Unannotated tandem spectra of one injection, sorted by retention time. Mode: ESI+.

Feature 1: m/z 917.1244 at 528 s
917.1232 ... 100.00, 226.9501 ... 15.81, 782.5775 ... 12.09, 915.2026 ... 10.10, 200.9531 ... 7.34, 270.9723 ... 6.51, 783.5479 ... 6.02, 158.9660 ... 5.98, 912.6265 ... 5.51, 472.8992 ... 5.11

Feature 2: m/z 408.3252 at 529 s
408.3229 ... 100.00, 380.3263 ... 14.43, 135.0025 ... 11.05, 184.0725 ... 8.89, 168.0780 ... 4.91, 381.3263 ... 4.87, 183.0610 ... 4.07, 196.0775 ... 3.96, 156.0730 ... 3.51, 198.0862 ... 3.20

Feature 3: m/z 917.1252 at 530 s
917.1304 ... 100.00, 469.3579 ... 83.11, 913.6499 ... 33.01, 470.3686 ... 24.98, 200.9493 ... 14.70, 471.3662 ... 13.45, 915.1813 ... 12.20, 599.4966 ... 11.10, 782.5671 ... 11.10, 226.9548 ... 10.85

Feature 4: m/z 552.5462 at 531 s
552.5459 ... 100.00, 498.2824 ... 7.73, 497.2785 ... 6.45, 158.9638 ... 5.89, 550.5491 ... 5.05, 142.9294 ... 4.77, 264.2634 ... 3.89, 441.2332 ... 3.52, 485.3528 ... 3.46, 550.6152 ... 3.05

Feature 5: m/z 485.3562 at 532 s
485.3586 ... 100.00, 216.9263 ... 9.09, 465.2307 ... 6.90, 242.8473 ... 5.72, 216.9703 ... 5.64, 255.0478 ... 5.49, 258.1039 ... 5.41

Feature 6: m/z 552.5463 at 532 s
552.5447 ... 100.00, 264.2650 ... 7.86, 550.6005 ... 6.22, 282.2834 ... 5.84, 486.3684 ... 4.66, 550.5572 ... 4.12, 142.9369 ... 4.00, 485.3677 ... 4.00, 313.1808 ... 3.63, 142.9101 ... 3.42

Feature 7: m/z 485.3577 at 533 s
485.3577 ... 100.00, 184.8811 ... 11.19, 158.9617 ... 7.84, 421.2367 ... 7.84, 226.9546 ... 7.46, 283.2672 ... 6.09, 213.0076 ... 5.48, 333.2379 ... 5.10

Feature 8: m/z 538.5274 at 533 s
538.5334 ... 100.00, 200.9496 ... 25.42, 250.2522 ... 7.08, 264.2684 ... 4.32, 265.2679 ... 3.80, 536.5303 ... 3.43, 460.4851 ... 3.25, 256.2614 ... 3.18, 536.4599 ... 3.01, 461.4715 ... 2.86

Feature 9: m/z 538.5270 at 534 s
538.5309 ... 100.00, 200.9497 ... 17.07, 237.0796 ... 10.36, 264.2614 ... 4.71, 536.5757 ... 3.89, 250.2529 ... 3.55, 95.0862 ... 3.42, 282.2604 ... 3.07, 293.2837 ... 2.78, 336.9275 ... 2.65

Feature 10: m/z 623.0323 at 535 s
540.0068 ... 100.00, 623.0283 ... 75.34, 477.9863 ... 58.00, 558.0184 ... 45.70, 216.9176 ... 32.29, 226.9485 ... 26.42, 475.9855 ... 23.86, 413.9651 ... 22.57, 393.9544 ... 17.80, 411.9792 ... 15.96

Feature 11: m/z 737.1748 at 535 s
737.1810 ... 100.00, 226.9499 ... 40.84, 184.0748 ... 31.62, 200.9503 ... 27.88, 158.9646 ... 19.97, 270.9778 ... 15.77, 735.2392 ... 15.56, 185.0739 ... 13.50, 299.0535 ... 11.91, 134.9942 ... 10.82

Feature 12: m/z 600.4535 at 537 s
532.4675 ... 100.00, 533.4695 ... 40.75, 200.9518 ... 10.44, 534.4738 ... 5.84, 226.9459 ... 3.51, 532.2825 ... 3.18, 532.3311 ... 3.00, 134.9881 ... 2.98, 533.3633 ... 2.37, 190.9217 ... 2.21

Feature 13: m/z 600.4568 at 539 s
532.4739 ... 100.00, 533.4623 ... 30.62, 200.9505 ... 23.23, 226.9554 ... 11.28, 135.0021 ... 10.57, 158.9605 ... 8.81, 190.9279 ... 5.83, 570.5421 ... 5.28, 216.9237 ... 4.78, 598.4672 ... 4.40

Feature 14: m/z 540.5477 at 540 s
540.5457 ... 100.00, 538.5339 ... 33.15, 200.9504 ... 11.68, 263.2541 ... 8.54, 262.2532 ... 5.55, 134.9987 ... 3.11, 538.4117 ... 2.80, 264.2730 ... 2.75, 250.2543 ... 2.11, 280.2613 ... 2.01

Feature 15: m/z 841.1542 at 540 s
841.1494 ... 100.00, 226.9480 ... 21.09, 184.0744 ... 8.38, 200.9543 ... 5.52, 135.0037 ... 5.27, 362.9113 ... 4.50, 782.1964 ... 4.36, 294.9332 ... 4.08, 167.0515 ... 4.02, 532.4640 ... 3.71

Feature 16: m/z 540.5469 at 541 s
540.5483 ... 100.00, 263.2558 ... 20.13, 538.5308 ... 19.48, 262.2523 ... 16.05, 200.9497 ... 7.56, 280.2630 ... 2.37, 251.2532 ... 2.35, 281.2592 ... 1.90, 538.4265 ... 1.83, 264.2637 ... 1.79

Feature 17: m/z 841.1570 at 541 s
841.1509 ... 100.00, 226.9479 ... 23.86, 362.9248 ... 6.67, 200.9499 ... 5.35, 216.9236 ... 4.54, 135.0038 ... 3.32, 782.5856 ... 2.98, 378.8462 ... 2.84, 223.0595 ... 2.82, 559.4911 ... 2.76

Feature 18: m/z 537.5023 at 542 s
262.2510 ... 100.00, 263.2545 ... 21.40, 280.2612 ... 15.30, 250.2496 ... 12.90, 264.2644 ... 9.04, 281.2662 ... 3.27, 200.9541 ... 2.49, 251.2517 ... 2.37, 256.2606 ... 2.33, 236.2337 ... 2.12

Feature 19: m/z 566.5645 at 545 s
566.5651 ... 100.00, 226.9521 ... 33.96, 158.9644 ... 14.31, 564.5510 ... 10.68, 265.2735 ... 5.88, 265.2493 ... 4.89, 264.2578 ... 4.13, 263.2544 ... 3.89, 266.2813 ... 2.32, 135.0040 ... 2.06

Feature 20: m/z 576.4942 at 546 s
576.4947 ... 100.00, 200.9492 ... 8.79, 135.0038 ... 7.54, 244.9372 ... 4.94, 285.0265 ... 4.29, 95.0773 ... 4.14, 574.4210 ... 4.09, 244.9763 ... 3.99, 248.8801 ... 3.64, 181.0355 ... 3.55

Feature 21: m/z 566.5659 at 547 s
566.5660 ... 100.00, 226.9507 ... 35.21, 564.5496 ... 16.14, 264.2663 ... 13.42, 158.9621 ... 10.47, 265.2722 ... 9.22, 564.4670 ... 3.07, 252.2736 ... 2.85, 283.2842 ... 2.29, 263.2307 ... 1.94

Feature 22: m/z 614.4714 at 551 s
546.4827 ... 100.00, 547.4910 ... 52.54, 216.9239 ... 13.43, 548.5034 ... 13.31, 546.3657 ... 9.01, 611.4618 ... 7.40, 612.4209 ... 6.96, 333.2348 ... 6.90, 226.9532 ... 6.84, 200.9610 ... 6.16

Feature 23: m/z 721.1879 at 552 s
721.1847 ... 100.00, 200.9563 ... 12.89, 237.0819 ... 11.06, 226.9480 ... 10.68, 285.0012 ... 10.61, 584.4864 ... 8.84, 244.9708 ... 8.23, 361.0107 ... 5.95, 158.9647 ... 5.73, 359.0228 ... 5.73

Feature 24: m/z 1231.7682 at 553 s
1231.7598 ... 100.00, 1157.7076 ... 78.52, 1158.7006 ... 60.79, 1198.7496 ... 32.08, 1118.6390 ... 28.86, 1159.6898 ... 26.83, 1117.6388 ... 21.80, 1175.6927 ... 19.76, 1119.6287 ... 16.16, 1176.6824 ... 14.66

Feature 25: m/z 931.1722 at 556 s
726.4417 ... 100.00, 226.9572 ... 82.46, 546.4849 ... 56.12, 929.5711 ... 54.96, 187.0750 ... 53.21, 239.1007 ... 52.63, 549.0179 ... 52.05, 167.0560 ... 49.69, 725.5620 ... 47.95, 238.0692 ... 47.37

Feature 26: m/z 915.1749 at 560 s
915.1770 ... 100.00, 226.9532 ... 8.81, 417.0436 ... 7.20, 158.9683 ... 6.74, 167.0588 ... 6.51, 216.9242 ... 6.27, 856.1917 ... 6.22, 857.1732 ... 6.16, 355.0699 ... 5.99, 218.9351 ... 5.70

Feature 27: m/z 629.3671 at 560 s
560.5035 ... 100.00, 561.5019 ... 30.91, 627.4948 ... 20.51, 164.9230 ... 12.70, 562.5031 ... 12.09, 627.3623 ... 7.88, 347.2158 ... 7.57, 226.9478 ... 6.96, 301.1980 ... 6.81, 158.9635 ... 6.73

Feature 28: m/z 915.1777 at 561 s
915.1738 ... 100.00, 226.9527 ... 15.53, 200.9532 ... 13.40, 560.5034 ... 12.78, 560.4446 ... 10.17, 357.0627 ... 9.83, 232.9071 ... 9.69, 300.0746 ... 9.00, 216.9231 ... 8.94, 355.0705 ... 8.52

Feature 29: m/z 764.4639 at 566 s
158.9631 ... 100.00, 226.9523 ... 60.94, 560.4995 ... 34.86, 561.5051 ... 20.78, 184.0612 ... 6.36, 562.5182 ... 5.39, 560.4319 ... 3.63, 561.4155 ... 2.87, 225.1090 ... 2.71, 162.0532 ... 2.26

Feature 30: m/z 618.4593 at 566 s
560.5042 ... 100.00, 561.5029 ... 57.28, 393.9658 ... 18.47, 539.9939 ... 14.14, 616.5833 ... 8.81, 335.2582 ... 8.71, 477.9950 ... 8.71, 455.9809 ... 8.50, 560.3779 ... 6.84, 562.5093 ... 6.73

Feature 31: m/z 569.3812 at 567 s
566.5598 ... 100.00, 567.5679 ... 61.91, 566.5007 ... 24.23, 569.3742 ... 15.88, 226.9499 ... 14.75, 566.4027 ... 8.91, 164.9205 ... 7.78, 566.4404 ... 6.27, 158.9645 ... 5.96, 282.2798 ... 5.27

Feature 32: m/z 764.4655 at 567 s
158.9643 ... 100.00, 226.9510 ... 68.99, 560.5004 ... 48.73, 184.0718 ... 16.10, 561.5017 ... 15.21, 560.3911 ... 5.64, 562.5117 ... 5.49, 159.9619 ... 4.75, 227.9480 ... 2.70, 185.0753 ... 2.56

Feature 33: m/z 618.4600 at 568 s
560.4993 ... 100.00, 561.5051 ... 30.37, 539.9926 ... 18.04, 616.4977 ... 13.26, 615.5072 ... 8.39, 558.0230 ... 6.59, 557.9954 ... 6.46, 455.9869 ... 6.14, 562.4737 ... 5.97, 616.5433 ... 5.85

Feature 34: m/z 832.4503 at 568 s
226.9512 ... 100.00, 158.9644 ... 34.11, 560.4976 ... 18.58, 294.9421 ... 8.20, 561.4971 ... 7.84, 227.9580 ... 4.08, 158.9001 ... 2.48, 159.9682 ... 2.17

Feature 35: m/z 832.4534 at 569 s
226.9506 ... 100.00, 158.9637 ... 56.20, 560.5024 ... 16.06, 294.9472 ... 6.49, 561.5168 ... 5.02, 227.9563 ... 3.66, 830.1386 ... 2.79, 582.4843 ... 2.74, 159.9628 ... 2.32, 829.1337 ... 2.16

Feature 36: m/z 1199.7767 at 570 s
1199.7747 ... 100.00, 1197.7717 ... 4.80, 1197.7390 ... 3.31, 226.9458 ... 2.38, 505.8782 ... 1.54

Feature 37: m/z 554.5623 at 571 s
554.5580 ... 100.00, 552.5413 ... 17.41, 355.0809 ... 6.26, 551.4517 ... 5.47, 551.3820 ... 5.10, 552.5930 ... 5.04, 552.4598 ... 4.99, 421.2309 ... 4.62, 226.9523 ... 3.71, 278.2910 ... 3.71

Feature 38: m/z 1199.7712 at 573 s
1199.7803 ... 100.00, 226.9476 ... 12.22, 430.9143 ... 9.20, 1197.7572 ... 6.85, 216.9185 ... 6.70, 560.5101 ... 6.29, 362.9380 ... 6.09, 561.4717 ... 6.09, 787.6804 ... 4.91, 656.8424 ... 3.88

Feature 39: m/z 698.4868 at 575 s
562.5153 ... 100.00, 563.5195 ... 33.67, 560.5002 ... 18.30, 564.5215 ... 6.41, 561.4984 ... 4.78, 563.4335 ... 4.39, 645.3712 ... 2.91, 226.9493 ... 2.40

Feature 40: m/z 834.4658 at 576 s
226.9498 ... 100.00, 158.9644 ... 46.70, 562.5163 ... 10.21, 765.1570 ... 4.84, 563.5179 ... 3.53, 294.9405 ... 3.26, 562.3964 ... 2.85, 227.9595 ... 2.49, 560.4675 ... 2.44, 218.9191 ... 2.40

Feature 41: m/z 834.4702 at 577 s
226.9510 ... 100.00, 158.9650 ... 42.77, 562.5193 ... 10.71, 560.4852 ... 4.42, 294.9250 ... 3.56, 200.9462 ... 2.92, 563.5090 ... 2.79, 216.9241 ... 2.62, 362.9324 ... 2.56, 237.0806 ... 2.45

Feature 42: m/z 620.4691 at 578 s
562.5138 ... 100.00, 540.0037 ... 92.58, 477.9741 ... 62.79, 563.4844 ... 48.80, 476.0061 ... 43.99, 560.4924 ... 38.72, 558.0101 ... 38.28, 563.5262 ... 36.99, 393.9735 ... 35.67, 558.0427 ... 30.86

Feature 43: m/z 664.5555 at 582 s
664.5576 ... 100.00, 226.9522 ... 15.20, 158.9601 ... 10.49, 200.9470 ... 8.65, 326.9002 ... 7.97, 311.2924 ... 6.27, 600.5408 ... 3.76, 258.9097 ... 3.72, 336.9222 ... 3.23, 662.6259 ... 3.19

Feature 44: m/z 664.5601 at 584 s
664.5598 ... 100.00, 158.9619 ... 15.89, 226.9469 ... 11.79, 200.9536 ... 10.18, 324.8672 ... 6.12, 135.0047 ... 5.97, 311.2867 ... 5.89, 264.2690 ... 5.30, 216.9327 ... 4.74, 294.9384 ... 4.06

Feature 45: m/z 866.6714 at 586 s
866.6667 ... 100.00, 226.9523 ... 22.80, 158.9557 ... 7.41, 200.9519 ... 6.52, 135.0021 ... 6.06, 315.0044 ... 5.13, 226.9154 ... 4.01, 216.9330 ... 3.97, 430.9198 ... 3.93, 404.9187 ... 3.82

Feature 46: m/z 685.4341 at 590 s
685.4340 ... 100.00

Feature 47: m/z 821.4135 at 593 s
685.4393 ... 100.00, 686.4393 ... 53.81, 687.4518 ... 14.26, 226.9502 ... 7.21, 216.9216 ... 4.53, 688.4531 ... 3.51, 686.2455 ... 2.66, 639.6123 ... 2.60, 216.8855 ... 2.53, 158.0942 ... 2.44

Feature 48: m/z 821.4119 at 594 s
685.4364 ... 100.00, 686.4391 ... 57.03, 686.3812 ... 18.44, 588.5372 ... 15.08, 687.4566 ... 10.10, 216.9232 ... 7.98, 589.5392 ... 6.37, 163.1035 ... 6.16, 620.5714 ... 5.96, 687.4009 ... 5.70

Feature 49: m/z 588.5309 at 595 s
588.5294 ... 100.00, 570.5162 ... 0.54

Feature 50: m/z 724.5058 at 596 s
685.4329 ... 100.00, 588.5296 ... 44.58, 686.4365 ... 33.20, 589.5329 ... 18.25, 687.4410 ... 4.82, 590.5360 ... 3.59

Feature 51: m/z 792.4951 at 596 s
158.9642 ... 100.00, 226.9496 ... 71.73, 588.5253 ... 38.60, 589.5257 ... 14.81, 237.0676 ... 8.39, 227.9586 ... 6.71, 445.0767 ... 4.92, 238.0745 ... 3.53, 227.9261 ... 3.16, 239.0699 ... 3.14

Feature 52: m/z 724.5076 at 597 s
685.4352 ... 100.00, 588.5306 ... 68.99, 686.4365 ... 35.16, 589.5345 ... 25.66, 590.5352 ... 5.98, 687.4371 ... 5.03

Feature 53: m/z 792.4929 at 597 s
158.9643 ... 100.00, 226.9523 ... 84.57, 588.5356 ... 33.25, 589.5399 ... 15.77, 237.0761 ... 6.79, 227.9554 ... 4.32, 588.4521 ... 4.13, 184.0761 ... 3.73, 590.5292 ... 2.47, 216.8172 ... 2.39

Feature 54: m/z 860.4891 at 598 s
226.9497 ... 100.00, 158.9637 ... 40.50, 588.5298 ... 14.49, 294.9321 ... 6.24, 589.5314 ... 5.80, 198.1261 ... 4.39, 227.9587 ... 3.77, 590.5439 ... 2.66, 228.9604 ... 2.21, 270.9734 ... 2.03

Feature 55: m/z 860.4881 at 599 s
226.9508 ... 100.00, 158.9641 ... 41.63, 588.5309 ... 14.79, 294.9428 ... 9.03, 589.5333 ... 6.16, 227.9535 ... 3.49, 198.1272 ... 3.47, 228.9591 ... 2.10, 216.9237 ... 2.07

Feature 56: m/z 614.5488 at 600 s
614.5487 ... 100.00, 264.2714 ... 9.09, 329.1999 ... 7.58, 200.9391 ... 7.45, 266.9942 ... 7.45, 301.0678 ... 6.38, 241.0972 ... 5.75, 158.9552 ... 5.56, 216.9223 ... 5.12, 285.0445 ... 5.05

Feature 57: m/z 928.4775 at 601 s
226.9526 ... 100.00, 158.9653 ... 46.46, 588.5375 ... 10.88, 589.5458 ... 6.18, 227.9530 ... 4.39, 294.9361 ... 4.25, 216.9248 ... 3.16, 223.0697 ... 3.06, 362.9068 ... 2.92, 365.1346 ... 2.37

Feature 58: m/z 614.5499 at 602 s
614.5472 ... 100.00, 300.0617 ... 8.99, 216.9243 ... 8.29, 135.0026 ... 8.05, 136.0087 ... 7.15, 236.2272 ... 6.90, 264.2628 ... 6.71, 226.9513 ... 5.36, 270.9800 ... 5.02, 218.9229 ... 4.47

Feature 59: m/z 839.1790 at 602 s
839.1815 ... 100.00, 226.9491 ... 71.83, 362.9212 ... 17.93, 135.0041 ... 12.45, 223.0671 ... 11.38, 294.9418 ... 11.33, 430.9063 ... 9.70, 299.0523 ... 9.66, 355.0675 ... 9.45, 356.0759 ... 9.09

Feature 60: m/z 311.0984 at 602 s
279.0761 ... 100.00, 264.0455 ... 12.34, 210.0731 ... 8.48, 280.0655 ... 8.37, 259.0648 ... 6.52, 260.0745 ... 5.65, 239.0567 ... 4.32, 281.0559 ... 4.16, 265.0542 ... 3.91, 277.8059 ... 3.75

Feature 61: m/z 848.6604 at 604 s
848.6564 ... 100.00, 216.9207 ... 40.26, 588.5363 ... 21.19, 158.9629 ... 11.16, 200.9461 ... 10.98, 226.9555 ... 9.68, 226.9386 ... 9.44, 218.9127 ... 9.27, 270.9711 ... 9.03, 589.5261 ... 8.62

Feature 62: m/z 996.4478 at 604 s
226.9507 ... 100.00, 994.7263 ... 18.42, 362.9161 ... 16.22, 158.9634 ... 15.00, 294.9330 ... 10.91, 430.9075 ... 5.84, 993.1292 ... 5.31, 352.8886 ... 4.80, 216.9265 ... 4.08, 227.9504 ... 3.19

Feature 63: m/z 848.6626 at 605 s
848.6593 ... 100.00, 226.9489 ... 23.85, 216.9211 ... 17.80, 200.9462 ... 15.04, 135.0033 ... 12.44, 226.9245 ... 12.33, 218.9067 ... 9.57, 588.5342 ... 8.65, 146.9760 ... 6.49, 284.8895 ... 5.84

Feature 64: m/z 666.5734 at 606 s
666.5788 ... 100.00, 226.9527 ... 71.24, 311.2949 ... 44.38, 200.9496 ... 21.84, 135.0049 ... 15.70, 270.9566 ... 14.27, 270.9823 ... 14.06, 312.2960 ... 11.78, 282.2771 ... 10.78, 158.9659 ... 9.14

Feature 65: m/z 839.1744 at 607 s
839.1743 ... 100.00, 226.9508 ... 58.11, 430.9071 ... 11.43, 355.0685 ... 10.04, 362.9198 ... 9.80, 158.9665 ... 6.34, 356.0682 ... 6.02, 357.0612 ... 5.87, 359.0227 ... 5.80, 294.9373 ... 5.73

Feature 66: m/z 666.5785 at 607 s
666.5790 ... 100.00, 311.2920 ... 73.78, 226.9498 ... 33.18, 158.9658 ... 28.93, 312.3023 ... 16.69, 200.9549 ... 11.79, 226.9273 ... 10.31, 270.9701 ... 10.25, 664.5753 ... 10.11, 135.0057 ... 8.18

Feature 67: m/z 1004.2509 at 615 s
1004.2454 ... 100.00, 226.9497 ... 42.46, 355.0713 ... 10.23, 216.9225 ... 7.64, 357.0636 ... 6.92, 300.0612 ... 6.78, 371.1083 ... 5.30, 359.0332 ... 5.12, 200.9515 ... 4.97, 352.8894 ... 4.76

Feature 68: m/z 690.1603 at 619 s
690.1576 ... 100.00, 361.0274 ... 23.34, 226.9495 ... 19.08, 216.9230 ... 17.86, 360.0314 ... 13.63, 362.0219 ... 13.36, 239.0959 ... 10.70, 357.0595 ... 10.12, 241.0886 ... 10.08, 240.0952 ... 9.08

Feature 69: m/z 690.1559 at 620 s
690.1603 ... 100.00, 361.0254 ... 17.96, 226.9490 ... 17.32, 360.0276 ... 12.52, 167.0569 ... 12.12, 362.0220 ... 11.18, 357.0659 ... 11.14, 239.0954 ... 9.42, 358.0669 ... 9.37, 359.0357 ... 9.00

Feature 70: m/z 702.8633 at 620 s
226.9517 ... 100.00, 158.9633 ... 26.54, 184.0703 ... 10.61, 294.9402 ... 9.15, 362.9227 ... 7.71, 200.9451 ... 4.16, 135.0054 ... 2.90, 362.8731 ... 2.56, 227.9535 ... 2.51, 430.9092 ... 2.46

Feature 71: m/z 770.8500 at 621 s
226.9525 ... 100.00, 158.9609 ... 16.26, 362.9292 ... 15.04, 430.9144 ... 12.88, 294.9361 ... 9.74, 704.6137 ... 5.69, 227.9525 ... 4.52, 200.9494 ... 3.95, 101.0740 ... 3.27, 362.8658 ... 2.55

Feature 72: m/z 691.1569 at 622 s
689.1522 ... 100.00, 691.1524 ... 50.54, 226.9508 ... 39.84, 216.9199 ... 21.64, 158.9631 ... 12.96, 361.0187 ... 11.87, 363.0172 ... 7.84, 241.0911 ... 7.39, 200.9517 ... 6.14, 359.0328 ... 5.58

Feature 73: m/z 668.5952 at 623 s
226.9472 ... 100.00, 668.5884 ... 63.13, 158.9599 ... 37.94, 270.9759 ... 31.93, 311.2951 ... 28.78, 602.5432 ... 25.42, 200.9486 ... 20.21, 666.6305 ... 15.23, 603.5388 ... 13.92, 260.9288 ... 13.11

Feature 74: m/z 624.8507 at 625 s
622.0202 ... 100.00, 226.9520 ... 35.55, 623.0310 ... 31.67, 216.9221 ... 27.76, 540.0029 ... 25.71, 158.9613 ... 20.56, 218.9164 ... 14.20, 477.9735 ... 12.68, 264.2658 ... 9.79, 455.9822 ... 9.64

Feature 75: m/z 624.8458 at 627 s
622.0312 ... 100.00, 226.9524 ... 53.71, 623.0387 ... 31.54, 216.9195 ... 31.42, 158.9651 ... 30.66, 540.0145 ... 16.32, 477.9901 ... 15.73, 218.9221 ... 13.72, 264.2686 ... 11.52, 284.8963 ... 7.58

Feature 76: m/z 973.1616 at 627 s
226.9532 ... 100.00, 430.9141 ... 33.33, 362.9228 ... 27.64, 973.1485 ... 22.30, 294.9378 ... 14.73, 158.9697 ... 13.11, 498.8936 ... 9.86, 270.9760 ... 8.89, 837.6772 ... 7.78, 704.6229 ... 7.57

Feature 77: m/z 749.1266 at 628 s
749.1226 ... 100.00, 270.9753 ... 31.86, 226.9502 ... 18.68, 134.9999 ... 16.22, 678.5941 ... 14.26, 679.5953 ... 10.25, 158.9652 ... 10.06, 406.9408 ... 6.09, 184.0679 ... 5.18, 342.8677 ... 5.10

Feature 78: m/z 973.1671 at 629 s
226.9527 ... 100.00, 362.9272 ... 39.31, 430.9094 ... 29.86, 973.1545 ... 21.12, 294.9366 ... 15.59, 836.6658 ... 11.83, 336.9304 ... 11.39, 158.9670 ... 10.36, 498.8967 ... 10.36, 566.9038 ... 10.17

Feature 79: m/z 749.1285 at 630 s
749.1251 ... 100.00, 270.9735 ... 26.98, 678.5969 ... 18.65, 135.0025 ... 10.86, 271.9854 ... 10.74, 167.0542 ... 8.81, 158.9639 ... 8.50, 679.6132 ... 8.41, 226.9454 ... 7.70, 200.9522 ... 6.55

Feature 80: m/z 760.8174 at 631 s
226.9498 ... 100.00, 216.9233 ... 64.75, 184.0717 ... 48.88, 294.9393 ... 18.63, 200.9543 ... 17.99, 420.8848 ... 13.38, 135.0026 ... 13.06, 352.8917 ... 11.87, 158.9642 ... 10.51, 352.8156 ... 9.71

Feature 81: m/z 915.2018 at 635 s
226.9502 ... 100.00, 913.2049 ... 38.84, 158.9667 ... 29.93, 642.5866 ... 18.04, 294.9393 ... 9.22, 643.5669 ... 7.53, 227.9471 ... 7.07, 356.0599 ... 5.14, 913.0359 ... 4.96, 642.5048 ... 4.08

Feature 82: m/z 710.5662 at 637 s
642.5759 ... 100.00, 643.5798 ... 47.02, 644.5850 ... 10.74, 642.4465 ... 3.88, 642.3358 ... 2.66, 226.9516 ... 2.54, 645.5889 ... 2.54, 158.9652 ... 2.19

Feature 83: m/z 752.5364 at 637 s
616.5582 ... 100.00, 617.5645 ... 45.73, 709.3835 ... 12.13, 618.5688 ... 7.58, 750.1101 ... 5.02, 710.3748 ... 4.48, 711.3787 ... 3.64, 617.4276 ... 3.47, 226.9510 ... 3.05, 686.6273 ... 3.05

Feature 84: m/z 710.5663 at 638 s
642.5774 ... 100.00, 643.5825 ... 54.05, 642.4777 ... 11.10, 644.5694 ... 6.15, 134.9915 ... 2.91, 643.3965 ... 2.28

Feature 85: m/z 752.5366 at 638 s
616.5626 ... 100.00, 617.5687 ... 31.86, 709.3897 ... 21.08, 711.3823 ... 13.93, 710.3875 ... 9.39, 618.5688 ... 8.34, 712.3834 ... 5.18, 617.4817 ... 4.30, 712.3372 ... 3.80, 135.0028 ... 3.14

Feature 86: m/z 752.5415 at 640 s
616.5648 ... 100.00, 709.3758 ... 43.70, 617.5606 ... 35.77, 711.3795 ... 30.54, 710.3860 ... 26.44, 712.3835 ... 15.49, 618.5641 ... 10.50, 686.6309 ... 2.80, 713.3725 ... 2.79, 226.9527 ... 2.54

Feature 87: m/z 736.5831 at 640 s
668.5950 ... 100.00, 669.5962 ... 52.15, 670.5845 ... 10.17, 669.4724 ... 5.44, 226.9526 ... 5.03, 668.4174 ... 3.35, 158.9644 ... 3.16, 270.9807 ... 2.56, 294.9413 ... 2.56

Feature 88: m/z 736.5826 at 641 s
668.5936 ... 100.00, 669.5964 ... 60.06, 670.5956 ... 15.56, 226.9521 ... 5.71, 668.4421 ... 4.28, 668.4004 ... 3.49, 670.5095 ... 3.16, 671.6063 ... 2.82, 669.4172 ... 2.74, 158.9634 ... 2.40

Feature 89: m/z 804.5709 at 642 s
668.5932 ... 100.00, 669.5983 ... 44.43, 670.6123 ... 11.00, 226.9537 ... 7.67, 200.9543 ... 2.15

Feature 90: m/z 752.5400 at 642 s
616.5588 ... 100.00, 709.3850 ... 64.55, 617.5698 ... 54.00, 711.3866 ... 40.11, 710.3831 ... 31.86, 712.3746 ... 17.00, 618.5281 ... 8.99, 618.5593 ... 8.14, 713.3926 ... 6.39, 711.2615 ... 5.86

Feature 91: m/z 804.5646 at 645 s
668.5943 ... 100.00, 669.5918 ... 44.36, 226.9503 ... 16.26, 670.6080 ... 15.80, 158.9616 ... 7.85, 669.4452 ... 5.55, 200.9511 ... 4.79, 362.9301 ... 3.97, 524.2360 ... 3.78, 668.4147 ... 3.55

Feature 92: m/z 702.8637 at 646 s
226.9510 ... 100.00, 158.9634 ... 21.46, 184.0668 ... 10.22, 362.9269 ... 6.79, 294.9464 ... 4.40, 158.9379 ... 4.14, 134.9996 ... 3.65, 298.0202 ... 3.58, 430.8798 ... 2.38, 642.5773 ... 2.12

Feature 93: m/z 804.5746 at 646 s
668.5903 ... 100.00, 669.5952 ... 51.90, 226.9513 ... 17.55, 670.6073 ... 14.88, 668.4842 ... 8.15, 294.9398 ... 7.02, 200.9571 ... 6.03, 167.0378 ... 5.08, 270.9780 ... 5.04, 158.9627 ... 3.69

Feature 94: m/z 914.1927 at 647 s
226.9512 ... 100.00, 914.2012 ... 47.17, 642.5899 ... 20.90, 158.9628 ... 18.43, 294.9377 ... 18.40, 270.9802 ... 7.65, 299.0491 ... 5.60, 643.5605 ... 5.26, 357.0561 ... 4.60, 643.5022 ... 4.25

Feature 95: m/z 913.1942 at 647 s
226.9501 ... 100.00, 913.1985 ... 63.28, 158.9631 ... 40.11, 294.9358 ... 19.74, 643.5594 ... 16.61, 299.0653 ... 15.03, 642.5823 ... 14.81, 270.9753 ... 13.50, 355.0605 ... 12.19, 642.5331 ... 8.45

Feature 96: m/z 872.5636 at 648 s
226.9507 ... 100.00, 158.9645 ... 57.28, 869.6896 ... 29.52, 668.5985 ... 25.29, 870.7078 ... 10.53, 868.6877 ... 10.39, 362.9232 ... 8.81, 270.9746 ... 8.49, 227.9564 ... 6.72, 669.5229 ... 6.54

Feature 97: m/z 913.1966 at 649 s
226.9527 ... 100.00, 913.2025 ... 86.13, 158.9645 ... 24.33, 642.5921 ... 19.17, 643.5905 ... 14.36, 200.9504 ... 12.30, 158.9458 ... 10.82, 227.9561 ... 10.47, 299.0650 ... 9.83, 357.0624 ... 8.56

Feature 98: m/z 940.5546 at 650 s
226.9505 ... 100.00, 158.9622 ... 24.62, 668.5984 ... 16.17, 294.9416 ... 15.75, 869.7039 ... 13.40, 868.6686 ... 13.17, 226.9153 ... 11.72, 869.6577 ... 10.04, 669.5807 ... 7.93, 270.9763 ... 6.80

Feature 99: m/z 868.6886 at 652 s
868.6899 ... 100.00, 226.9488 ... 81.69, 158.9645 ... 40.70, 668.5927 ... 15.41, 362.9255 ... 11.19, 392.8748 ... 10.90, 270.9826 ... 9.67, 200.9389 ... 8.21, 472.9002 ... 6.62, 176.0730 ... 5.96

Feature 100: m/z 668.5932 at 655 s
668.5962 ... 100.00, 226.9541 ... 37.30, 158.9639 ... 26.03, 282.2731 ... 21.45, 264.2653 ... 20.40, 311.2992 ... 19.54, 300.2987 ... 17.70, 135.0014 ... 13.18, 318.2977 ... 12.19, 270.9683 ... 11.41

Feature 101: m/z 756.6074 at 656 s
688.6240 ... 100.00, 689.6204 ... 46.39, 618.5757 ... 22.11, 686.5779 ... 14.53, 619.5844 ... 12.20, 687.5964 ... 9.19, 690.6175 ... 8.84, 689.4968 ... 8.81, 226.9337 ... 5.76, 158.9628 ... 5.15

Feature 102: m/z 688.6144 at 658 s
618.5779 ... 100.00, 688.6227 ... 85.45, 619.5805 ... 32.37, 685.4268 ... 27.66, 686.6029 ... 24.24, 686.4426 ... 17.90, 226.9536 ... 10.61, 158.9631 ... 8.53, 620.5790 ... 8.08, 618.4662 ... 6.45

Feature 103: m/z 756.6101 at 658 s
688.6147 ... 100.00, 689.6227 ... 58.79, 618.5776 ... 41.85, 619.5793 ... 29.49, 184.0741 ... 14.97, 690.6216 ... 13.15, 686.6003 ... 10.67, 692.6385 ... 9.88, 620.5834 ... 9.29, 688.4597 ... 6.37

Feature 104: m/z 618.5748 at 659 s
618.5754 ... 100.00, 539.9996 ... 19.03, 250.2511 ... 15.52, 264.2741 ... 13.21, 616.5565 ... 12.93, 415.9760 ... 9.20, 134.9983 ... 8.99, 280.9930 ... 8.07, 558.0099 ... 7.73, 477.9870 ... 6.88

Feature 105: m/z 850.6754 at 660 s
850.6750 ... 100.00, 158.9630 ... 20.67, 226.9518 ... 17.24, 299.0585 ... 9.01, 216.9218 ... 7.69, 270.9795 ... 7.57, 723.4654 ... 6.19, 270.9560 ... 5.40, 418.9887 ... 5.22, 718.6362 ... 5.17

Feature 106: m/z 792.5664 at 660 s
656.5938 ... 100.00, 657.5961 ... 35.64, 657.5362 ... 10.50, 658.5786 ... 8.48, 656.4741 ... 6.59, 660.5838 ... 4.82, 542.4878 ... 3.03, 657.4686 ... 2.74, 315.0009 ... 2.60, 135.0011 ... 2.48

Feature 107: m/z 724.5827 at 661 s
656.5894 ... 100.00, 657.5969 ... 40.36, 658.5991 ... 17.59, 656.4777 ... 8.37, 685.4343 ... 6.90, 226.9556 ... 3.65, 656.4070 ... 2.89, 660.6000 ... 2.43, 660.5656 ... 2.37, 686.4409 ... 2.24

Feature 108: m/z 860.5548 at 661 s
158.9649 ... 100.00, 226.9516 ... 78.81, 656.5811 ... 22.07, 657.6047 ... 7.26, 657.5611 ... 6.73, 159.9680 ... 5.54, 270.9734 ... 5.19, 656.4953 ... 4.71, 260.9458 ... 4.53, 134.9861 ... 4.27

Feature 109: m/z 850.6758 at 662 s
850.6709 ... 100.00, 226.9388 ... 17.41, 299.0577 ... 17.04, 223.0650 ... 10.55, 200.9527 ... 10.10, 270.9670 ... 10.03, 158.9583 ... 9.07, 239.0819 ... 8.56, 517.1608 ... 6.41, 356.0482 ... 5.90

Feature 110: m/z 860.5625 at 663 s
158.9627 ... 100.00, 226.9498 ... 96.34, 656.5919 ... 39.43, 657.5880 ... 25.22, 857.2253 ... 10.61, 135.0034 ... 10.13, 132.9803 ... 7.44, 858.2278 ... 7.17, 314.9923 ... 6.89, 519.0007 ... 6.00

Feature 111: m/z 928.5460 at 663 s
226.9500 ... 100.00, 158.9621 ... 31.84, 656.5944 ... 22.27, 657.6040 ... 13.04, 294.9366 ... 9.48, 216.9259 ... 7.24, 227.9460 ... 4.64, 656.5175 ... 4.49, 315.0021 ... 4.45, 656.4608 ... 3.87

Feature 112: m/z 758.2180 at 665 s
299.0595 ... 100.00, 359.0247 ... 62.70, 239.0924 ... 37.60, 167.0567 ... 36.65, 225.0415 ... 32.42, 415.0319 ... 27.73, 688.6080 ... 21.06, 300.0584 ... 19.17, 360.0294 ... 17.50, 355.0671 ... 17.20

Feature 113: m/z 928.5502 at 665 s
226.9509 ... 100.00, 158.9631 ... 26.46, 656.5923 ... 16.08, 294.9412 ... 9.81, 657.6041 ... 7.20, 314.9954 ... 5.51, 657.5530 ... 4.94, 270.9820 ... 4.90, 216.9254 ... 4.73, 518.9537 ... 3.33

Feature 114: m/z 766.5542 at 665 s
630.5845 ... 100.00, 764.1812 ... 78.22, 226.9521 ... 75.20, 763.1782 ... 61.13, 631.5760 ... 35.16, 158.9653 ... 22.67, 294.9341 ... 14.17, 632.5939 ... 10.49, 765.0089 ... 10.44, 362.9268 ... 8.84

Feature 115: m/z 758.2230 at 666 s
299.0597 ... 100.00, 359.0249 ... 56.10, 239.0937 ... 51.27, 167.0550 ... 39.09, 300.0602 ... 28.54, 415.0358 ... 27.88, 225.0425 ... 27.69, 355.0682 ... 25.59, 360.0239 ... 20.34, 429.0937 ... 19.19

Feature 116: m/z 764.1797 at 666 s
764.1763 ... 100.00, 630.5787 ... 42.77, 301.0597 ... 24.98, 299.0654 ... 22.70, 361.0251 ... 18.00, 226.9492 ... 16.58, 631.5826 ... 15.39, 300.0565 ... 15.34, 167.0548 ... 14.61, 630.5120 ... 12.85

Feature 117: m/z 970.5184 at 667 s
226.9521 ... 100.00, 158.9654 ... 19.42, 362.9228 ... 12.93, 430.9159 ... 11.47, 294.9390 ... 7.78, 227.9524 ... 6.25, 270.9805 ... 5.29, 834.6413 ... 3.74, 630.5489 ... 3.46, 834.6953 ... 3.43

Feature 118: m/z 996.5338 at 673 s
226.9477 ... 100.00, 158.9654 ... 13.12, 656.5981 ... 12.01, 135.0025 ... 10.16, 430.9100 ... 10.11, 362.9317 ... 9.44, 315.0065 ... 8.37, 270.9807 ... 6.87, 239.1006 ... 5.98, 656.5470 ... 5.14

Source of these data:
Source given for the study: animalia
MS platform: maXis
Preparation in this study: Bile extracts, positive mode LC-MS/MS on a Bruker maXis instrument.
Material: bile
Method: positive mode LC-MS/MS, maXis
Data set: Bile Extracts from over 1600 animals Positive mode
